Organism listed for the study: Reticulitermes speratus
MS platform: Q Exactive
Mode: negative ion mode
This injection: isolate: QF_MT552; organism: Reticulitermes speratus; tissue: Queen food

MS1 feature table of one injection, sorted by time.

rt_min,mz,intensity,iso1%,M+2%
27.37,349.945,1.2e4,-,-
27.44,226.966,2.2e4,-,-
27.44,479.373,1.6e4,-,-
27.44,518.237,1.3e4,-,-
27.44,334.956,1.2e4,-,-
27.47,511.793,8.5e4,16,-
27.47,500.786,4.3e4,-,-
27.47,469.782,2.9e4,-,-
27.47,539.788,1.8e4,-,-
27.47,509.798,1.5e4,-,-
27.56,306.938,3.6e4,-,-
27.56,344.866,1.3e4,-,-
27.56,255.087,1.2e4,-,-
27.56,378.982,1.1e4,-,-
27.68,297.135,1.2e4,-,-
27.81,469.139,3.2e4,-,-
27.81,333.156,1.4e4,-,-
27.84,539.788,3.9e4,-,-
27.84,465.787,2.9e4,-,-
27.84,327.878,1.4e4,-,-
27.87,259.082,1.3e4,-,-
27.87,525.808,1.2e4,-,-
27.87,447.224,1.1e4,-,-
27.93,387.875,1.3e4,-,-
27.99,564.345,1.0e5,38,10
27.99,346.177,1.4e4,-,-
28.04,417.177,1.3e4,-,-
28.04,298.156,1.2e4,-,-
28.04,828.519,1.2e4,-,-
28.04,361.151,1.2e4,-,-
28.16,409.312,4.6e4,31,-
28.16,459.329,1.4e4,-,-
28.19,477.235,1.1e4,-,-
28.22,399.349,1.3e4,-,-
28.22,315.109,1.2e4,-,-
28.25,281.003,1.1e4,-,-
28.28,285.098,1.2e4,-,-
28.31,327.181,1.2e4,-,-
28.31,339.878,1.1e4,-,-
28.34,717.522,1.5e4,-,-
28.40,303.109,1.2e4,-,-
28.42,382.001,1.3e4,-,-
28.45,291.865,1.4e4,-,-
28.45,397.333,1.3e4,-,-
28.52,373.151,1.2e4,-,-
28.55,221.946,9.7e4,-,-
28.55,239.949,9.2e4,-,-
28.55,356.831,8.3e4,-,-
28.55,388.876,7.7e4,-,-
28.55,264.030,6.8e4,-,-
28.55,229.937,5.6e4,-,-
28.55,311.852,5.3e4,-,-
28.55,360.881,4.7e4,-,-
28.55,246.864,4.6e4,-,-
28.55,241.946,3.8e4,-,-
28.55,344.865,3.6e4,-,-
28.55,369.844,3.4e4,-,-
28.55,518.237,3.3e4,-,-
28.55,342.825,3.1e4,-,-
28.55,349.905,2.3e4,-,-
28.55,317.880,1.7e4,-,-
28.55,436.816,1.6e4,-,-
28.55,466.835,1.5e4,-,-
28.62,337.862,7.7e4,-,-
28.62,342.855,7.1e4,-,-
28.62,340.859,5.6e4,-,-
28.62,416.847,5.5e4,-,-
28.62,319.889,5.1e4,-,-
28.62,275.880,4.4e4,-,-
28.62,253.918,3.6e4,-,-
28.62,225.960,3.1e4,-,-
28.62,258.916,3.0e4,-,-
28.62,338.859,2.9e4,-,-
28.62,482.812,2.9e4,-,-
28.62,315.834,2.5e4,-,-
28.62,227.894,2.5e4,-,-
28.62,278.987,2.3e4,-,-
28.62,254.976,2.1e4,-,-
28.69,265.851,1.4e4,-,-
28.69,257.819,1.2e4,-,-
28.72,355.322,6.3e4,-,-
28.72,313.130,1.2e4,-,-
28.75,231.871,1.3e4,-,-
28.78,257.139,1.1e4,-,-
28.81,469.782,3.9e4,-,-
28.81,229.071,1.1e4,-,-
28.84,613.473,3.6e4,44,-
28.84,298.156,1.1e4,-,-
28.84,359.172,1.1e4,-,-
28.86,424.819,1.1e4,-,-
29.00,328.904,1.2e4,-,-
29.10,507.479,6.6e4,34,-
29.10,994.001,2.1e4,-,-
29.10,342.052,1.3e4,-,-
29.10,293.177,1.2e4,-,-
29.16,243.087,1.3e4,-,-
29.28,254.976,1.3e4,-,-
29.28,445.209,1.3e4,-,-
29.32,387.115,1.2e4,-,-
29.35,537.490,3.4e4,-,-
29.35,379.157,1.1e4,-,-
29.41,719.537,5.1e4,-,-
29.53,877.217,2.4e4,-,-
29.53,878.218,2.4e4,86,-
29.53,417.213,1.2e4,-,-
29.53,387.203,1.1e4,-,-
29.60,477.235,1.2e4,-,-
29.60,221.842,1.2e4,-,-
29.68,306.859,7.8e4,-,-
29.68,252.916,7.5e4,-,-
29.68,221.946,7.4e4,-,-
29.68,225.897,7.0e4,-,-
29.68,232.931,6.7e4,-,-
29.68,266.968,6.5e4,-,-
29.68,327.956,3.8e4,-,-
29.68,299.961,3.7e4,-,-
29.68,229.937,3.2e4,-,-
29.68,227.894,2.7e4,-,-
29.68,246.864,2.2e4,-,-
29.68,369.844,2.0e4,-,-
29.68,436.816,1.8e4,-,-
29.68,360.882,1.8e4,-,-
29.68,387.834,1.5e4,-,-
29.71,356.831,6.6e4,-,-
29.71,299.919,6.6e4,-,-
29.71,420.842,6.2e4,-,-
29.71,416.847,5.6e4,-,-
29.71,361.890,4.4e4,-,-
29.71,311.852,3.7e4,-,-
29.71,351.868,3.7e4,-,-
29.71,388.876,3.5e4,-,-
29.71,317.917,3.1e4,-,-
29.71,409.957,2.7e4,-,-
29.71,440.925,2.6e4,-,-
29.71,313.968,2.4e4,-,-
29.71,482.812,2.2e4,-,-
29.71,340.860,2.1e4,-,-
29.71,333.895,2.0e4,-,-
29.71,232.925,2.0e4,-,-
29.71,337.863,1.9e4,-,-
29.71,326.847,1.9e4,-,-
29.71,342.825,1.8e4,-,-
29.71,230.986,1.8e4,-,-
29.71,368.007,1.8e4,-,-
29.71,315.893,1.7e4,-,-
29.71,283.119,1.5e4,-,-
29.71,299.187,1.4e4,-,-
29.71,301.166,1.3e4,-,-
29.75,271.083,1.3e4,-,-
29.75,386.993,1.2e4,-,-
29.82,343.140,1.2e4,-,-
29.82,631.484,1.2e4,-,-
29.85,403.198,1.2e4,-,-
29.85,387.876,1.2e4,-,-
29.88,375.167,1.5e4,-,-
29.88,475.988,1.2e4,-,-
29.91,459.225,1.2e4,-,-
29.94,511.793,9.6e4,-,-
29.94,615.489,9.2e4,48,-
29.94,469.782,7.1e4,-,-
29.94,539.788,4.4e4,-,-
29.94,267.848,1.3e4,-,-
29.94,373.151,1.1e4,-,-
30.02,558.287,1.8e4,-,-
30.02,317.881,1.2e4,-,-
30.05,742.549,2.9e4,48,-
30.08,425.991,1.4e4,-,-
30.14,291.865,1.1e4,-,-
30.24,507.799,3.2e4,-,-
30.24,279.857,1.8e4,-,-
30.24,242.176,1.6e4,-,-
30.24,419.193,1.6e4,-,-
30.24,273.098,1.5e4,-,-
30.24,378.981,1.4e4,-,-
30.24,290.934,1.4e4,-,-
30.24,391.888,1.3e4,-,-
30.24,417.213,1.3e4,-,-
30.27,465.787,5.6e4,-,-
30.27,509.799,4.0e4,-,-
30.27,245.067,1.2e4,-,-
30.27,387.167,1.2e4,-,-
30.27,315.109,1.2e4,-,-
30.30,374.990,1.1e4,-,-
30.33,733.552,1.2e4,-,-
30.36,369.338,3.0e4,-,-
30.39,333.156,1.3e4,-,-
30.47,660.463,7.7e4,43,-
30.47,439.416,3.1e4,-,-
30.47,379.157,1.3e4,-,-
30.53,434.166,1.2e4,-,-
30.59,774.531,3.7e4,45,-
30.62,387.876,1.3e4,-,-
30.65,403.198,1.3e4,-,-
30.68,465.787,5.2e4,-,-
30.68,507.799,4.7e4,-,-
30.68,369.844,1.3e4,-,-
30.79,433.208,1.1e4,-,-
30.82,686.478,1.7e4,-,-
30.88,629.504,1.5e4,-,-
30.88,481.427,1.5e4,-,-
